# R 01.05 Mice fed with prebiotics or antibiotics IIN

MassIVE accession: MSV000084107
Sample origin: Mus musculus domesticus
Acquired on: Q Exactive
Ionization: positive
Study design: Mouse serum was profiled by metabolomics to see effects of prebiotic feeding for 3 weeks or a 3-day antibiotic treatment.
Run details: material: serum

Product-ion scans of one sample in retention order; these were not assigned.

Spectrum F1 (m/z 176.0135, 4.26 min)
125.003 100
106.992 44
97.008 42
158.003 25
176.013 14
78.998 10
55.935 8
128.951 6

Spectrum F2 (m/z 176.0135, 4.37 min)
125.003 100
97.008 49
106.992 42
158.003 28
176.013 15
78.998 10
55.935 7
128.951 5
148.018 4

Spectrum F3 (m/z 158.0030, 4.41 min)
125.003 100
97.008 62
106.992 43
78.998 14
98.061 11
55.935 8
140.071 5

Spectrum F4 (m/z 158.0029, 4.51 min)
125.003 100
97.008 62
106.992 46
78.998 13
55.935 7
148.018 5

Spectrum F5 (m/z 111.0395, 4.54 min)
55.055 100
88.005 69
83.050 66
57.935 59
56.966 48
68.050 41
83.061 36
55.019 31
65.933 25

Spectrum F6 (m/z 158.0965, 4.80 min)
125.003 100
158.096 84
97.008 66
106.992 47
78.998 16
55.935 11
83.050 9
148.019 6
141.018 6
130.008 5
95.086 5
120.024 5

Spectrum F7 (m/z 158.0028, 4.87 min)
125.003 100
97.008 69
106.992 46
78.998 14
95.086 9
148.019 8
55.935 6
130.008 6

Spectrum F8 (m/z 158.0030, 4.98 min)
125.003 100
97.008 62
106.992 44
78.998 14
148.019 7
55.935 5
130.008 5
95.086 4

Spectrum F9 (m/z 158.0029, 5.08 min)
125.003 100
97.008 72
106.992 49
78.998 17
130.008 7
148.018 7
55.935 5
120.024 5

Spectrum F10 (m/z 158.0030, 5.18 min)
125.003 100
97.008 68
106.992 47
78.998 17
88.040 10
148.018 9
120.024 6
55.935 5
86.097 5
130.008 5

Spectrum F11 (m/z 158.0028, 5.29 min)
125.003 100
97.008 65
106.992 44
78.998 10
148.018 10
130.008 7
120.024 4

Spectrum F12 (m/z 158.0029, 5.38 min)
125.003 100
97.008 56
106.992 43
78.998 14
148.019 9
130.008 9
120.024 6

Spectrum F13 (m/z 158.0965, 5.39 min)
158.096 100
125.003 85
97.008 60
106.992 40
78.998 13
148.018 12
130.008 7
120.024 6
141.018 6
55.935 5

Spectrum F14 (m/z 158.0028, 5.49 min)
125.003 100
97.008 67
106.992 46
78.998 15
148.019 13
130.008 8
120.024 6
55.935 5
141.018 4

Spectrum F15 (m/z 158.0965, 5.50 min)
158.096 100
125.003 94
97.008 59
106.992 38
78.998 13
148.018 9
130.008 8
141.018 6
55.935 6
120.024 5

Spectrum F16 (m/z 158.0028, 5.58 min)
125.003 100
97.008 70
106.992 48
78.998 16
148.018 12
130.008 9
120.024 7
141.018 4

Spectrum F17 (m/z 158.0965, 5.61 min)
158.096 100
125.003 93
97.008 59
106.992 40
78.997 14
148.019 10
130.008 7
141.018 7
120.024 6

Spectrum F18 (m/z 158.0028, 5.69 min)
125.003 100
97.008 67
106.992 47
78.998 13
148.018 11
130.008 8
120.024 6

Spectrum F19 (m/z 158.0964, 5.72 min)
158.096 100
125.003 88
97.008 58
106.992 41
78.998 14
148.019 12
130.008 9
120.024 7
141.018 5
55.935 4

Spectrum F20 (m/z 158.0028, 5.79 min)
125.003 100
97.008 70
106.992 46
78.998 13
148.018 10
130.008 10
120.024 8

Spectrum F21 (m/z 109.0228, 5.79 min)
67.055 100
81.070 60
67.931 23

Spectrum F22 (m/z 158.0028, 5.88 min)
125.003 100
97.008 56
106.992 44
148.018 13
78.998 12
130.008 8
120.024 6

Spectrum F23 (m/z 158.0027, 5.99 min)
125.003 100
97.008 66
106.992 42
78.998 15
148.019 13
120.024 11
130.008 9

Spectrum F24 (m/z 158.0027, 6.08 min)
125.003 100
97.008 70
106.992 45
78.998 14
148.018 12
130.008 10
120.024 8

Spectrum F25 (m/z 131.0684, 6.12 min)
131.069 100
86.097 15
93.037 8
127.136 6
116.952 6

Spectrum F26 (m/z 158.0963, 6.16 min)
158.096 100
125.003 85
97.008 58
106.992 38
78.998 14
148.018 11
130.008 9
141.018 7
120.024 5
55.935 4

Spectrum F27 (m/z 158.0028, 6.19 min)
125.003 100
97.008 64
106.992 44
78.998 13
148.019 12
130.008 11
120.024 8

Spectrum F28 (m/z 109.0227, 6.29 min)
67.055 100
68.050 30
81.071 21

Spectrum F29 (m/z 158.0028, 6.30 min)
125.003 100
97.008 65
106.992 45
148.018 14
78.998 11
130.008 10
120.024 9
141.018 5

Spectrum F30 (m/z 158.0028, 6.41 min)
125.003 100
97.008 63
106.992 40
148.018 18
78.998 11
130.008 10
120.023 8
141.018 4

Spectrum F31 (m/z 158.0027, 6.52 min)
125.003 100
97.008 63
106.992 44
148.018 14
78.998 13
130.008 11
120.024 7
141.018 4

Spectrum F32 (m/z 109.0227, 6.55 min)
67.055 100
90.948 65
68.050 50
102.040 33

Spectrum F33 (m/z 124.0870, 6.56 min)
124.087 100
112.040 49
96.045 36
116.966 11

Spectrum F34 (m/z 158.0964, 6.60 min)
158.096 100
125.003 87
97.008 56
106.992 38
78.998 12
148.018 10
130.008 9
120.024 6
141.018 6

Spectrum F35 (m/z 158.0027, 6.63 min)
125.003 100
97.008 65
106.992 46
148.019 13
78.998 13
130.008 10
120.024 8
141.018 4

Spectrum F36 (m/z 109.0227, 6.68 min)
67.055 100
68.050 76
81.071 66
87.005 44

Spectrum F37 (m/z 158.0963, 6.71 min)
158.096 100
125.003 82
97.008 55
106.992 42
148.018 14
78.998 12
130.008 8
141.018 6
120.024 5
55.935 4

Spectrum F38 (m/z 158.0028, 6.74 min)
125.003 100
97.008 68
106.992 46
78.998 15
130.008 12
148.019 12
120.024 9

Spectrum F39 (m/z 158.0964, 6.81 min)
158.096 100
125.003 88
97.008 58
106.992 41
148.018 16
78.998 12
130.008 11
120.024 7
141.018 7
55.935 4

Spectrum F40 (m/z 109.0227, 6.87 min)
67.055 100
81.070 86
68.050 66
87.004 64
56.925 43
52.901 39

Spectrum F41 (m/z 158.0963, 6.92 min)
158.096 100
125.003 75
97.008 55
106.992 34
148.018 14
78.998 11
130.008 7
141.018 6
120.024 6

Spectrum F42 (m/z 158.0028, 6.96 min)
125.003 100
97.008 68
106.992 43
148.018 16
78.998 13
130.008 11
120.024 9
141.018 5

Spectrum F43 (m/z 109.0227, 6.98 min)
67.055 100
68.050 56
72.938 49
79.055 38

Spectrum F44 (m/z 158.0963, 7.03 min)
158.096 100
125.003 81
97.008 49
106.992 34
78.998 11
148.018 11
130.008 9
141.018 6
120.024 6
55.935 4

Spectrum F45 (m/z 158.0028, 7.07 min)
125.003 100
97.008 69
106.992 42
148.019 17
78.998 15
130.008 12
120.024 8

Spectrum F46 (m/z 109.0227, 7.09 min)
67.055 100
68.897 84
68.050 60

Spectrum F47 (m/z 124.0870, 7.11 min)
124.087 100
112.040 32
96.045 22
63.932 8
66.922 8

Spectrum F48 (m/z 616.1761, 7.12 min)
616.176 100
557.162 52
498.150 43
497.144 15
483.126 8
302.942 3
289.887 3
353.857 3
469.111 3
370.363 2
235.166 2
441.138 2
103.053 2
122.129 2

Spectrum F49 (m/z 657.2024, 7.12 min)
616.176 100
498.150 46
557.163 39
497.142 10
483.127 4

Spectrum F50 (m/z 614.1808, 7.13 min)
614.181 100
555.169 55
496.155 53
495.147 18
184.838 6
247.770 5

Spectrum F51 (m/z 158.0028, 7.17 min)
125.003 100
97.008 65
106.992 43
148.018 14
78.998 14
130.008 9
120.024 8
141.018 4

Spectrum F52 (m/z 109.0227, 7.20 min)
67.055 100
87.005 67
72.938 44
68.050 39
58.904 37
100.983 36
81.070 36
66.934 32

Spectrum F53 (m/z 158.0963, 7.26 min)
158.096 100
125.003 77
97.008 56
106.992 37
78.998 11
148.019 11
130.008 9
141.018 7
120.024 7
55.935 4

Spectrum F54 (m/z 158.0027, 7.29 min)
125.003 100
97.008 65
106.992 46
148.018 15
78.998 15
130.008 13
120.024 8

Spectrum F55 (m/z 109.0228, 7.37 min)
67.055 100
87.004 37

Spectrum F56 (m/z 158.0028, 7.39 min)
125.003 100
97.008 70
106.992 47
148.018 14
78.998 13
130.008 10
120.024 9
141.018 7
158.003 4

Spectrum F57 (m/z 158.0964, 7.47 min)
158.096 100
125.003 77
97.008 57
106.992 39
148.018 13
130.008 11
78.998 11
141.018 8
120.024 7
55.935 3

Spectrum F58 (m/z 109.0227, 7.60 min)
67.055 100
68.050 87
97.060 42
90.072 40

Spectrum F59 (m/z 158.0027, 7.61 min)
125.003 100
97.008 71
106.992 50
148.018 15
78.998 14
130.008 11
120.024 10
141.018 6

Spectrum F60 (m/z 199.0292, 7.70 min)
125.003 100
106.992 57
158.003 55
97.008 33
74.097 32
176.013 25
78.998 9
148.019 9
130.008 9
55.935 9
100.076 7
128.951 6

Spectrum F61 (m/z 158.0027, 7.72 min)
125.003 100
97.008 66
106.992 44
78.998 15
148.019 14
130.008 12
120.023 8
158.003 4

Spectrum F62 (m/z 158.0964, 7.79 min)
158.096 100
125.003 78
97.008 57
106.992 37
148.018 15
78.998 13
130.008 10
141.018 9
120.024 7

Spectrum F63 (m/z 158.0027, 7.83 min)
125.003 100
97.008 75
106.992 46
148.018 17
130.008 12
78.998 12
120.024 10
141.018 5
55.935 4
